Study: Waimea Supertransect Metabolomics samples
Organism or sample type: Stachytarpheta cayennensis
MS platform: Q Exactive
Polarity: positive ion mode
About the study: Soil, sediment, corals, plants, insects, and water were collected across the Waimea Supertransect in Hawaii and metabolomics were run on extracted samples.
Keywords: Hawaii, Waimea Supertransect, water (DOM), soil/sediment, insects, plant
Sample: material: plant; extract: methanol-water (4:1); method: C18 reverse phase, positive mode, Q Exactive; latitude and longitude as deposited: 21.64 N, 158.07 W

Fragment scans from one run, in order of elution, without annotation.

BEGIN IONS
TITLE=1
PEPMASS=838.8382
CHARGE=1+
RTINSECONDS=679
90.977 27
158.964 44
226.952 100
294.941 4
362.926 18
430.915 13
END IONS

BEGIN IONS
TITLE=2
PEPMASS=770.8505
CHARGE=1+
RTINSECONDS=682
90.977 37
158.964 48
226.952 100
362.926 18
430.913 9
END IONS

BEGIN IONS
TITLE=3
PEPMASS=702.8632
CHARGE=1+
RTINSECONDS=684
90.977 38
158.964 50
226.951 100
294.939 5
362.926 15
430.914 4
END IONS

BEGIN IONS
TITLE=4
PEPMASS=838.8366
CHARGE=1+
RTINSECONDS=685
90.977 33
158.964 46
226.952 100
294.939 5
362.926 26
430.914 17
END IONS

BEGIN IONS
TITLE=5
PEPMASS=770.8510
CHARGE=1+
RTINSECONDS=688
90.977 32
158.964 43
226.951 100
362.926 17
430.913 10
END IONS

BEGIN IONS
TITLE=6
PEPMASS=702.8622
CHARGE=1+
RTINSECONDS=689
90.977 36
158.964 48
226.952 100
362.926 17
430.913 5
END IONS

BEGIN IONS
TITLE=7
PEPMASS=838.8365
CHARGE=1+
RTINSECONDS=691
90.977 30
158.964 40
226.952 100
294.937 5
362.926 22
430.914 14
END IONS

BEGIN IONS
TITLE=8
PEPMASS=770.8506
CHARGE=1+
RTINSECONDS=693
90.977 37
158.964 46
226.952 100
294.939 4
362.926 19
430.913 10
END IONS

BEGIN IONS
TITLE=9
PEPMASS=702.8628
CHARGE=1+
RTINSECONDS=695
90.977 38
158.964 47
226.952 100
294.939 5
362.926 17
430.915 4
END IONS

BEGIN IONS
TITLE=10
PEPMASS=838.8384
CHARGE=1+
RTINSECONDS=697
90.977 29
158.964 44
226.952 100
294.939 5
362.926 24
430.914 17
END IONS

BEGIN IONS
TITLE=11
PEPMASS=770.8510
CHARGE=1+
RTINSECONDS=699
90.977 37
158.964 48
226.951 100
362.926 18
430.914 10
END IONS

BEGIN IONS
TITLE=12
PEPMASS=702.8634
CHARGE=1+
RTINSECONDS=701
90.977 40
158.964 51
226.952 100
294.939 5
362.926 18
END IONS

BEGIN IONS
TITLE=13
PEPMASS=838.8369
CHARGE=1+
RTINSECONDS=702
90.977 29
158.964 44
226.952 100
294.940 4
362.926 23
430.914 15
END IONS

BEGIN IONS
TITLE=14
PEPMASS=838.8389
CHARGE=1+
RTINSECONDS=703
90.977 31
158.964 42
226.952 100
294.939 4
362.927 20
430.914 18
END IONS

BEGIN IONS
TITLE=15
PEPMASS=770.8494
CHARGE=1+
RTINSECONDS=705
90.977 40
158.964 51
226.952 100
294.939 5
362.926 21
430.913 9
END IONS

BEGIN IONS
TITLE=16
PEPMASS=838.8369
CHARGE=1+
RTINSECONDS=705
90.977 28
158.964 40
226.952 100
362.926 20
430.914 16
END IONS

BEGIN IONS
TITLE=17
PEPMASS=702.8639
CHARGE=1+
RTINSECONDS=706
90.977 38
158.964 48
226.952 100
294.939 5
362.926 18
430.915 5
END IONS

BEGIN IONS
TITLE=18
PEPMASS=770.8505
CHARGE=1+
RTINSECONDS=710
90.977 34
158.964 48
226.952 100
362.926 19
430.913 7
END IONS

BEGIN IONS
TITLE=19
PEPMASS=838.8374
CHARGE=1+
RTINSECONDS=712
90.977 32
158.964 45
226.952 100
362.926 21
430.913 16
END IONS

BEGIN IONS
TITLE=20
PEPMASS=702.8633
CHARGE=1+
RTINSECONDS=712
90.977 38
158.964 49
226.952 100
294.939 4
362.927 17
END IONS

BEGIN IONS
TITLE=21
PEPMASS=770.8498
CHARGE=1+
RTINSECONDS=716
90.977 41
158.964 48
226.951 100
362.927 20
430.914 8
END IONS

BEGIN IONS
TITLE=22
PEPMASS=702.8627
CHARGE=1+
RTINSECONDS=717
90.977 41
158.964 53
226.952 100
294.939 5
362.926 17
END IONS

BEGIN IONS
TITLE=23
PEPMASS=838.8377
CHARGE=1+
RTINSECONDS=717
90.977 29
158.964 45
226.951 100
362.926 22
430.913 18
END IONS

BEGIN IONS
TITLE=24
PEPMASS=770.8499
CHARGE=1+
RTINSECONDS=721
90.977 36
158.964 47
226.951 100
362.926 20
430.914 9
END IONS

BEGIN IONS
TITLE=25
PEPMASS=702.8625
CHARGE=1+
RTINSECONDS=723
90.977 39
158.964 54
226.951 100
294.939 4
362.926 18
430.914 5
END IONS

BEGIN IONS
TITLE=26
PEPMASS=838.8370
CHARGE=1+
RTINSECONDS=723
90.977 31
158.964 44
226.951 100
294.939 5
362.926 20
430.914 17
END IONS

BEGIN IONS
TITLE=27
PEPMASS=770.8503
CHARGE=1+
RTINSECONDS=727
90.977 36
158.964 50
226.951 100
294.939 5
362.926 20
430.913 9
END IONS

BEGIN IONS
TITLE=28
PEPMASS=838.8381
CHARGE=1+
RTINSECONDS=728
90.977 32
158.964 48
226.952 100
294.938 5
362.927 22
430.914 18
END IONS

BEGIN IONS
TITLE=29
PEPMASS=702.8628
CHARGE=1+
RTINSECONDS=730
90.977 40
158.964 52
226.951 100
294.939 6
362.926 17
430.914 4
END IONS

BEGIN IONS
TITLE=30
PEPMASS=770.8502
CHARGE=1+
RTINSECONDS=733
90.977 38
158.964 49
226.952 100
362.926 18
430.914 10
END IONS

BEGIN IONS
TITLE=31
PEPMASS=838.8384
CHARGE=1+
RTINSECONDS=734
90.977 32
158.964 44
226.952 100
294.938 5
362.926 20
430.913 15
END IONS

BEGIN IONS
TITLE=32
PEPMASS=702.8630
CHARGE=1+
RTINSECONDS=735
90.977 38
158.964 50
226.951 100
362.926 18
430.913 4
END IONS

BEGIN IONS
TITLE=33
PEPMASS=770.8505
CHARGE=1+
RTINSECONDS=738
90.977 36
158.964 49
226.951 100
362.926 18
430.914 9
END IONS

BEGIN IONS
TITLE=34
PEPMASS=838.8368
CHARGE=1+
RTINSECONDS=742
90.977 30
158.964 47
226.952 100
362.926 22
430.914 15
END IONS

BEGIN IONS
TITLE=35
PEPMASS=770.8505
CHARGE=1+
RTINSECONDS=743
90.977 37
158.964 48
226.952 100
362.927 19
430.914 9
END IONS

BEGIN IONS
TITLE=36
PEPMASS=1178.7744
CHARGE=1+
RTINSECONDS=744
90.977 22
158.964 42
226.951 100
226.972 6
362.927 16
430.914 17
566.889 5
857.712 5
END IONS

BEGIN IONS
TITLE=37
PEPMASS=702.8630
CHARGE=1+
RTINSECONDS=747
90.977 41
158.964 53
226.951 100
294.938 5
362.926 18
430.913 4
END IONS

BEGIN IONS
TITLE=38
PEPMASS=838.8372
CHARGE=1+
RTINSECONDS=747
90.977 32
158.964 45
226.952 100
294.939 6
362.926 22
430.914 18
END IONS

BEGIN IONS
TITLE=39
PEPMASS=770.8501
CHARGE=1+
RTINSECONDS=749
90.977 40
158.964 49
226.951 100
362.926 19
430.913 8
END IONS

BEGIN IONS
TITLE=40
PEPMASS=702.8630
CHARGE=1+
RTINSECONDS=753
90.977 40
158.964 50
226.952 100
294.939 4
362.926 17
430.914 5
END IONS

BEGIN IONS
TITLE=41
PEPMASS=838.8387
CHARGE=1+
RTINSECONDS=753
90.977 31
158.964 43
226.952 100
362.926 23
430.914 14
END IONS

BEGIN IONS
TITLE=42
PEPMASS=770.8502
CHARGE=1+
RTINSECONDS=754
90.977 36
158.964 51
226.952 100
294.938 4
362.926 18
430.914 9
END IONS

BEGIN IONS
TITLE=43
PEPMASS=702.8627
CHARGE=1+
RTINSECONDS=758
90.977 35
158.964 52
226.952 100
294.940 5
362.926 16
430.914 4
END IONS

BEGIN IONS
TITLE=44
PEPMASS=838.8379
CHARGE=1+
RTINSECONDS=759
90.977 29
158.964 44
226.952 100
294.939 5
362.926 23
430.914 15
END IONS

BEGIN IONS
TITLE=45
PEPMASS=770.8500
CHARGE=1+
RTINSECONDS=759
90.977 36
158.964 48
226.952 100
362.926 18
430.914 8
END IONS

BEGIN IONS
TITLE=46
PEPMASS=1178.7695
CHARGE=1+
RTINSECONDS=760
90.977 24
158.964 46
226.952 100
294.938 5
362.926 13
430.915 15
566.889 5
749.706 4
END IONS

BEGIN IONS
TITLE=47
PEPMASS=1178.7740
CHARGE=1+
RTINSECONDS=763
90.977 30
91.947 6
158.964 49
226.952 100
362.926 22
430.916 14
498.904 8
END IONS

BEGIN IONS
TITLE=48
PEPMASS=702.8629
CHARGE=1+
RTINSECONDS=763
90.977 41
158.964 52
226.952 100
294.938 4
362.926 16
430.913 5
END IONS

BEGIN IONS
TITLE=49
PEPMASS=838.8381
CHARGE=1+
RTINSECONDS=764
90.977 30
158.964 44
226.952 100
294.939 5
362.926 25
430.914 18
END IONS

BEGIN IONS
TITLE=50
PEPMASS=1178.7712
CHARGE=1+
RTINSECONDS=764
90.977 24
158.964 42
226.952 100
362.928 16
430.913 16
END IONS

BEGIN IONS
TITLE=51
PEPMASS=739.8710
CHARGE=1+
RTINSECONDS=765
195.971 59
235.963 29
263.958 100
285.939 47
303.951 40
331.946 57
353.928 49
399.935 20
421.916 27
489.901 22
END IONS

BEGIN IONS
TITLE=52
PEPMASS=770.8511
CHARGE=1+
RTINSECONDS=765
90.977 39
158.964 48
226.952 100
362.926 19
430.914 10
END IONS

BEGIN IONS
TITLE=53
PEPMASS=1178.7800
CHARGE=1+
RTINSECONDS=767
90.977 28
91.946 4
158.964 52
226.952 100
362.925 17
376.999 4
430.912 18
498.901 8
566.890 6
1020.857 5
END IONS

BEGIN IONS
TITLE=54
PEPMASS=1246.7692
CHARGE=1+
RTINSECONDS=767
90.977 22
158.964 28
226.952 100
294.939 6
362.927 11
383.446 4
430.913 10
433.810 5
566.887 5
641.014 5
END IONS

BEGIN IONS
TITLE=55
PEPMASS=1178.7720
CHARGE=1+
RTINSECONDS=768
90.977 28
158.964 41
226.951 100
294.941 5
362.926 20
430.914 15
498.901 8
END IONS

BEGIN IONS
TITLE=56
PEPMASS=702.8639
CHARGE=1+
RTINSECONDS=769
90.977 40
158.964 51
226.952 100
294.939 4
362.926 17
430.913 4
END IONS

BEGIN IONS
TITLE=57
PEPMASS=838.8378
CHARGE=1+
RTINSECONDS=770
90.977 30
158.964 46
226.952 100
294.939 4
362.926 19
430.914 16
END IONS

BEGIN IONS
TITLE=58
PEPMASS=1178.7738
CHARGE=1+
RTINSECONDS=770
90.977 31
158.964 37
226.951 100
226.972 6
294.939 5
362.925 15
430.914 22
498.900 8
END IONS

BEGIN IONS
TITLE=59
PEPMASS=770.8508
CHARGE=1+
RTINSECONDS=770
90.977 36
158.964 44
226.952 100
362.926 19
430.914 9
END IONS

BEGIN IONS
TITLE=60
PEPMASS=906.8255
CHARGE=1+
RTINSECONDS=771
90.977 35
158.964 48
226.952 100
362.926 20
430.914 19
END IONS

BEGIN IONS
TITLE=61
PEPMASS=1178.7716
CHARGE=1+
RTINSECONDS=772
90.977 28
158.964 36
226.952 100
362.928 14
430.914 14
498.898 4
END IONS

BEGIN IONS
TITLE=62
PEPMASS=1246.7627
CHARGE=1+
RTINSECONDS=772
90.096 5
90.977 28
158.964 41
199.064 4
201.855 4
226.951 100
362.927 15
430.915 18
1101.596 5
END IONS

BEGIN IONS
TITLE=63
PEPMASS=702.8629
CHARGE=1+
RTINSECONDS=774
90.977 41
158.964 52
226.951 100
294.938 5
362.926 17
END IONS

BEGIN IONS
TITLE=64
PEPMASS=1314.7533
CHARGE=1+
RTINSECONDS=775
90.977 21
91.952 9
98.892 5
102.025 5
158.964 33
226.952 100
245.031 5
362.926 26
428.294 6
430.917 10
END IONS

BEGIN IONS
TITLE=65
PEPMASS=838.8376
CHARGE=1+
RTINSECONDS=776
90.977 34
158.964 46
226.952 100
294.940 5
362.926 24
430.914 17
END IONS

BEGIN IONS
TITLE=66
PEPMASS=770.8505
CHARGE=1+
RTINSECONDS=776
90.977 35
158.964 47
226.952 100
294.939 4
362.926 19
430.914 9
END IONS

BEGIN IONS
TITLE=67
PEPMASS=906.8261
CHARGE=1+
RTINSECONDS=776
90.977 32
158.964 40
226.951 100
362.926 20
430.913 16
END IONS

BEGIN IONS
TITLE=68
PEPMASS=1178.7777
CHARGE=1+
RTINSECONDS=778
90.977 23
158.964 38
226.952 100
294.940 4
362.926 17
430.912 17
498.903 5
END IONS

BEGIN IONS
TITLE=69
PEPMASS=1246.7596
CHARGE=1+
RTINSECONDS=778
90.977 24
158.964 39
226.952 100
230.166 4
362.927 16
430.914 12
566.895 5
596.964 6
925.000 5
END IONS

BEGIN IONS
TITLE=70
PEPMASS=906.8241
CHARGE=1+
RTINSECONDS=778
90.977 30
158.964 45
226.952 100
362.926 21
430.915 16
END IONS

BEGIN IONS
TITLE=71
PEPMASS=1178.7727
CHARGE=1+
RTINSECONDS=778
90.977 22
158.964 39
226.952 100
362.926 18
430.912 15
498.904 6
END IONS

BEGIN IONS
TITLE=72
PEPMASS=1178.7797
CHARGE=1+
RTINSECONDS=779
90.977 29
158.964 45
226.951 100
362.926 16
430.914 14
498.902 8
END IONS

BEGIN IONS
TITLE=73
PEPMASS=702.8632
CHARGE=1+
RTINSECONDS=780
90.977 42
158.964 50
226.951 100
294.938 5
362.926 17
430.913 4
END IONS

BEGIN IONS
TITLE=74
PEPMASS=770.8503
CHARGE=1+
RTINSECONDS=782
90.977 34
158.964 48
226.952 100
362.926 18
430.914 8
END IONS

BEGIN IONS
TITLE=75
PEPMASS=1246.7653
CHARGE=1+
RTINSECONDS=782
90.977 22
91.952 7
158.964 32
226.952 100
294.937 7
362.926 18
430.915 14
566.897 5
912.394 4
1044.380 4
END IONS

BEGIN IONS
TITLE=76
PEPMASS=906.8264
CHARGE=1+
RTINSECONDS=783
90.977 31
158.964 41
226.952 100
362.927 18
430.915 18
END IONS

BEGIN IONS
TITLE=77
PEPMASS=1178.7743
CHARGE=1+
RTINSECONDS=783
90.977 34
158.964 48
226.952 100
362.926 18
430.913 19
498.904 8
END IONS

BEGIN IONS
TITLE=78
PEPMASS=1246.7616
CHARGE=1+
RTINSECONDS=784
90.977 25
126.089 5
158.964 44
226.952 100
294.938 5
310.003 5
360.347 5
362.926 20
430.917 20
498.894 6
END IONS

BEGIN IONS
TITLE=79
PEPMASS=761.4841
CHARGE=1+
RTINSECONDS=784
90.977 4
91.947 7
169.096 4
208.844 4
287.095 4
421.763 4
552.521 4
727.507 25
728.003 13
761.486 100
END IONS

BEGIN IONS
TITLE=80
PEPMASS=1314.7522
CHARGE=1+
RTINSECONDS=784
90.977 24
158.964 38
214.069 7
226.952 100
362.925 18
430.914 16
498.905 8
634.877 8
1015.697 8
1135.518 7
END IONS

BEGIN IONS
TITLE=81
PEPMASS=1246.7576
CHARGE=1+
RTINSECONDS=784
90.977 21
158.964 34
226.952 100
321.705 4
362.927 12
430.916 11
843.003 4
END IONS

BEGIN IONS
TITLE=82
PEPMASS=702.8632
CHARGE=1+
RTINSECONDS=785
90.977 42
158.964 53
226.952 100
294.939 4
362.926 18
430.914 4
END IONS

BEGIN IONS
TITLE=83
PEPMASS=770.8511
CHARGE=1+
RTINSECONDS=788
90.977 36
158.964 47
226.952 100
294.939 4
362.926 18
430.914 9
END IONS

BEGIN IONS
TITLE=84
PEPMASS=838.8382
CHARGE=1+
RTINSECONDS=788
90.977 33
158.964 47
226.952 100
294.940 4
362.926 23
430.914 18
END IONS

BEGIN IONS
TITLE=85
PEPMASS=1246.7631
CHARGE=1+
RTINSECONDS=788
90.977 24
158.964 38
226.951 100
226.973 7
362.925 17
430.914 16
566.894 4
977.909 4
1065.551 4
END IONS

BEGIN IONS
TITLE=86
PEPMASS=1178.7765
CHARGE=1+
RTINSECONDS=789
90.977 23
158.964 35
226.952 100
362.926 19
430.914 13
498.901 7
566.891 4
END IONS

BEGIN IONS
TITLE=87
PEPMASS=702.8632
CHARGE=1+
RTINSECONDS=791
90.977 39
158.964 53
226.952 100
294.939 5
362.926 17
430.914 4
END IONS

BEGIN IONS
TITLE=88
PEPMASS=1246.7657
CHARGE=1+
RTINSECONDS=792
90.977 23
158.964 31
226.951 100
362.925 18
430.913 8
498.899 5
END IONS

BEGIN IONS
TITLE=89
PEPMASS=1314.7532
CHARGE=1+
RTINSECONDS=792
90.977 25
158.964 38
173.067 5
226.952 100
226.973 8
362.929 24
430.915 11
445.362 5
702.860 6
1100.005 5
END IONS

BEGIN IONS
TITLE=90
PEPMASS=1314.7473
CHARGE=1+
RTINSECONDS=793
90.977 24
158.964 35
170.848 5
226.951 100
362.927 17
430.913 10
735.161 5
735.304 5
783.392 5
1177.543 5
END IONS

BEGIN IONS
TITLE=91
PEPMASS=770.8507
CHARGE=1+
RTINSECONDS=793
90.977 35
158.964 46
226.952 100
362.926 17
430.914 10
END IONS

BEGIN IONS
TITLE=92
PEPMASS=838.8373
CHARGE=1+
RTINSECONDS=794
90.977 30
158.964 43
226.952 100
362.926 24
430.914 14
END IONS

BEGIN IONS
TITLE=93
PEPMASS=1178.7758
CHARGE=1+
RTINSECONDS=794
90.977 25
158.964 38
226.952 100
362.927 18
430.914 13
498.902 7
END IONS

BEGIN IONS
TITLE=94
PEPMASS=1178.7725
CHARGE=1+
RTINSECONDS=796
90.977 31
158.964 42
226.952 100
294.939 5
362.926 24
430.913 18
498.899 6
566.884 5
END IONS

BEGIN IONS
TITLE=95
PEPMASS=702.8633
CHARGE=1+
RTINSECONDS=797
90.977 37
158.964 53
226.952 100
294.939 4
362.926 17
430.914 5
END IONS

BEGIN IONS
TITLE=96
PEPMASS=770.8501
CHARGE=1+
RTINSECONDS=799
90.977 36
158.964 46
226.952 100
294.939 5
362.926 20
430.913 10
END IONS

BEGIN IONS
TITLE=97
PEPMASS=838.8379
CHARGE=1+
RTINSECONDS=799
90.977 30
158.964 45
226.952 100
294.939 4
362.926 21
430.914 15
END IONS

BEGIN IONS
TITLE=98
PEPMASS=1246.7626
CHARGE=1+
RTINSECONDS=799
90.977 23
158.964 37
226.952 100
362.924 19
430.913 12
566.888 5
634.862 4
1163.576 5
END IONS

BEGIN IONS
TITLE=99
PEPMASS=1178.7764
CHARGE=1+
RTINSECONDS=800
90.977 25
158.964 41
226.929 5
226.952 100
294.940 4
362.928 19
430.915 13
498.900 5
END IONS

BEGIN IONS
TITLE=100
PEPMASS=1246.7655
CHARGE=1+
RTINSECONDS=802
90.977 20
158.964 31
226.951 100
362.927 13
430.913 9
634.880 5
800.068 4
END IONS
